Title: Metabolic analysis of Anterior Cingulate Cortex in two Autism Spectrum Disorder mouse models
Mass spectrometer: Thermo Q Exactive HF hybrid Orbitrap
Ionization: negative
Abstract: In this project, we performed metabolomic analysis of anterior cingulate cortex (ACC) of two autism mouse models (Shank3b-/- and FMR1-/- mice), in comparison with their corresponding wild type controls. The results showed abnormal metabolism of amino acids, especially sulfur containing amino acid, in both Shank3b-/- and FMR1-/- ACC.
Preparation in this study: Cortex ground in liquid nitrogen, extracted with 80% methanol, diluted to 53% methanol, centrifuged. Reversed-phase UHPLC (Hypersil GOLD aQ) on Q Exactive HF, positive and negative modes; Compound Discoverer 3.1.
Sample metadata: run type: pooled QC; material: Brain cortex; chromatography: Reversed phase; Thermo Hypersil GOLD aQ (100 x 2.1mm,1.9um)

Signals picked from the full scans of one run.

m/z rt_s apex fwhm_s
992.8591 745 2.6e5 3
767.3444 745 2.6e5 2
936.1478 745 2.4e5 4
938.4791 745 2.3e5 3
935.5930 745 2.3e5 6
891.3431 745 2.1e5 4
886.8239 745 2.0e5 3
987.5138 745 2.0e5 5
884.5629 745 1.7e5 6
934.2033 745 1.5e5 5
930.6490 745 1.5e5 5
881.6159 745 1.4e5 1
985.2776 745 1.3e5 2
986.2190 745 1.3e5 3
939.1437 745 1.3e5 2
985.9249 745 1.3e5 2
993.9187 745 1.3e5 3
731.5075 745 1.8e5 3
842.1822 745 1.8e5 3
996.2679 745 1.8e5 2
887.4531 745 1.7e5 2
842.2818 745 1.5e5 4
987.8037 745 1.4e5 2
804.2688 745 1.1e5 2
990.3953 746 2.0e5 2
932.1512 746 1.8e5 2
798.2714 746 1.7e5 3
994.6208 746 1.4e5 2
987.5726 746 1.3e5 2
932.9296 746 1.3e5 3
997.1473 746 1.3e5 2
992.5666 746 1.1e5 2
944.5799 746 1.0e5 2
940.3084 746 1.9e5 3
995.7405 746 1.3e5 3
989.3924 746 1.2e5 2
938.6462 746 1.2e5 1
883.7199 746 9.8e4 2
936.7541 746 1.5e5 2
847.1777 746 1.0e5 2
843.2798 746 9.2e4 2
935.6466 747 1.2e5 2
884.8788 747 1.0e5 1
994.5627 747 9.1e4 2
839.0830 747 9.0e4 1
842.0304 747 6.8e4 2
883.6691 747 6.2e4 3
933.9270 747 1.2e5 2
995.3286 747 6.0e4 2
840.4297 747 9.5e4 1
993.8001 747 8.0e4 2
762.2151 747 7.0e4 2
940.3647 747 6.9e4 1
886.7712 747 6.1e4 1
992.6869 747 5.0e4 2
840.9838 747 4.9e4 2
999.9704 747 4.1e4 3
837.6340 747 5.3e4 2
884.7207 748 9.6e4 1
1000.0265 748 8.8e4 1
889.5573 748 6.2e4 1
988.0427 748 5.2e4 1
938.7024 748 4.7e4 2
987.1017 748 4.5e4 2
847.2784 748 3.5e4 2
940.0862 748 9.9e4 2
994.6840 748 6.7e4 1
884.9823 748 3.9e4 2
933.1486 748 2.9e4 2
887.6632 748 7.5e4 1
840.6334 748 6.8e4 2
935.4239 748 5.0e4 1
935.4842 748 5.8e4 1
767.2076 748 3.5e4 2
939.3111 748 3.3e4 2
886.1415 749 5.7e4 3
990.7457 749 4.7e4 1
995.7968 749 4.0e4 2
888.0809 749 3.5e4 1
841.8318 749 2.6e4 2
883.5130 749 2.3e4 1
994.8574 749 2.5e4 2
936.2058 749 2.1e4 2
936.1445 749 2.8e4 2
938.6475 749 2.8e4 2
934.1493 749 2.8e4 1
840.3854 749 3.7e4 2
932.8179 749 2.3e4 2
548.2646 749 4.3e4 8
938.9243 750 2.5e4 2
941.5283 750 2.1e4 2
990.4544 750 2.8e4 2
843.2314 750 2.3e4 2
933.1925 750 4.3e4 4
785.1753 758 1.5e5 4
971.0391 760 4.3e4 4
970.9278 760 3.9e4 4
970.8160 760 2.5e4 4
539.1205 761 2.8e5 4
513.1238 761 2.0e5 4
583.1280 761 1.8e5 4
639.0466 761 1.4e5 4
627.1356 761 1.2e5 4
827.4047 761 1.1e5 3
526.2123 761 9.7e4 4
835.3911 761 9.1e4 3
538.1241 761 6.7e4 4
615.2248 761 5.6e4 4
614.2275 761 5.3e4 4
530.1379 761 4.9e4 4
571.2170 761 4.5e4 4
684.2322 761 4.0e4 4
638.0504 761 3.8e4 4
570.2202 761 3.6e4 4
653.1325 761 3.5e4 4
641.2218 761 3.5e4 5
641.1517 761 3.4e4 5
685.2296 761 3.3e4 4
652.1356 761 3.1e4 4
525.2158 761 2.9e4 4
683.2351 761 2.8e4 4
873.9337 761 2.4e4 4
625.1418 761 2.3e4 4
639.2274 761 2.3e4 4
659.2328 761 2.1e4 4
640.1554 761 2.1e4 4
613.0497 761 1.4e5 4
527.2093 761 1.4e5 4
590.1590 761 1.0e5 4
582.1315 761 8.1e4 4
626.1389 761 7.6e4 5
640.2244 761 3.7e4 4
971.3738 761 3.2e4 4
597.1443 761 3.1e4 4
529.1397 761 3.1e4 4
658.2354 761 2.7e4 4
589.1611 761 2.4e4 4
613.2309 761 2.4e4 4
728.2389 761 2.2e4 4
941.5157 764 6.7e4 4
911.5048 767 2.9e4 4
572.2650 767 4.1e4 9
908.3826 768 4.7e4 4
945.9861 770 2.7e4 7
996.5127 770 2.2e4 10
556.2700 771 6.6e4 12
945.4861 772 2.5e4 7
532.2712 772 4.0e4 7
769.8637 776 2.2e4 4
995.5178 776 2.1e4 10
879.8451 776 6.5e4 4
880.1313 776 3.2e4 5
879.7023 777 6.2e4 5
879.5594 777 5.3e4 5
879.4158 777 3.4e4 5
769.6134 777 3.0e4 4
879.9885 777 4.7e4 5
769.7386 777 2.5e4 6
769.4861 777 2.8e4 3
531.3013 778 2.3e4 4
871.1630 779 2.5e4 8
871.4134 780 2.6e4 8
871.0374 780 2.1e4 6
871.2880 781 2.4e4 8
532.2711 784 2.7e4 6
583.2584 786 3.1e4 6
582.2492 790 2.6e4 5
977.2189 792 5.5e4 4
594.9654 795 3.1e4 3
514.2595 796 4.2e4 5
530.9690 796 3.0e4 3
584.2652 796 6.0e4 6
532.2692 797 3.1e4 8
538.2594 797 1.2e5 5
560.3017 801 4.1e4 7
516.2750 802 1.2e5 5
540.2752 803 2.7e5 9
507.0321 803 2.7e4 6
642.3437 803 2.3e4 8
997.8313 804 3.5e4 4
556.2700 805 4.7e4 11
998.8336 806 3.6e4 5
598.3480 810 2.3e5 4
538.2807 810 5.3e4 6
644.9627 812 5.0e4 3
580.9660 812 2.3e4 3
594.3438 813 1.0e5 6
595.3471 813 3.0e4 6
527.3106 814 4.5e4 4
965.9113 815 2.7e4 6
966.4125 816 2.6e4 5
509.2008 816 3.8e4 6
541.2981 816 3.3e4 7
994.3728 816 2.2e4 6
510.1973 817 5.3e4 6
540.2976 817 4.1e4 7
596.3594 817 1.3e5 5
519.0802 819 2.5e4 3
698.3482 819 2.3e4 4
719.4082 819 3.9e4 4
